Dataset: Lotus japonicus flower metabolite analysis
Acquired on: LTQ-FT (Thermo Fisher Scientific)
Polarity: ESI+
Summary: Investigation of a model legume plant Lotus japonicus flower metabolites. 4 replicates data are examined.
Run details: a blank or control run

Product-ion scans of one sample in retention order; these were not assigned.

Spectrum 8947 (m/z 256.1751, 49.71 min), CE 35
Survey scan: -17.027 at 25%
214.9341 <4.2>; 239.1120 <100.0>; 240.1366 <1.3>

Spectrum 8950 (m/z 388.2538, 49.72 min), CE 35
371.1475 <100.0>; 372.2740 <11.5>

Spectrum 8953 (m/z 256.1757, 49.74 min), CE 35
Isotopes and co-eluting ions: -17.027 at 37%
214.9092 <3.1>; 239.1374 <100.0>; 240.2354 <1.3>

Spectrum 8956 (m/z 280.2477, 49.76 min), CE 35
149.1162 <35.7>; 167.0146 <9.3>; 193.1329 <6.3>; 201.0467 <25.2>; 204.8653 <100.0>; 205.9822 <13.8>; 207.0693 <3.9>; 220.8770 <6.4>; 233.0966 <13.5>; 234.0125 <16.3>; 235.1608 <36.7>; 238.0329 <3.9>; 239.1326 <5.3>; 239.9978 <5.2>; 249.0879 <15.9>; 253.0012 <4.7>; 262.9381 <6.9>; 265.0666 <8.7>

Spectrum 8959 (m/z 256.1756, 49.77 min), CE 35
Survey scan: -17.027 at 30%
214.8754 <1.9>; 239.0970 <100.0>; 240.2005 <2.5>

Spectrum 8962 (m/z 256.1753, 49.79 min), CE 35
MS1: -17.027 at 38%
215.0961 <2.0>; 239.0690 <100.0>

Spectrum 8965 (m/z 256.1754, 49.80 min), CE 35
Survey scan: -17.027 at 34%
214.9512 <2.2>; 239.0858 <100.0>

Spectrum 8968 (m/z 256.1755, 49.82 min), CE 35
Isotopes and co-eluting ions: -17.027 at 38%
215.0547 <1.9>; 239.1288 <100.0>

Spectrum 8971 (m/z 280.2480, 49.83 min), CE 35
149.0165 <45.6>; 167.0455 <5.1>; 193.0825 <6.2>; 194.1440 <4.3>; 200.9830 <21.1>; 202.1507 <7.9>; 204.8372 <100.0>; 205.9028 <5.1>; 220.8573 <9.4>; 233.1070 <9.5>; 234.0492 <10.5>; 235.0690 <27.5>; 237.0275 <3.6>; 249.0030 <12.7>; 252.8150 <3.6>; 262.1609 <3.5>; 263.1242 <11.3>; 265.1277 <8.4>

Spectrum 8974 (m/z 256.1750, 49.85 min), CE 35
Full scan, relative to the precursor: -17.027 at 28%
214.9803 <2.0>; 239.1017 <100.0>; 240.2380 <2.0>

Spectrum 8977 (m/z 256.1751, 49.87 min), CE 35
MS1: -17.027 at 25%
215.0022 <1.4>; 239.1722 <100.0>

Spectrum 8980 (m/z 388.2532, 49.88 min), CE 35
371.2024 <100.0>; 372.2431 <13.6>
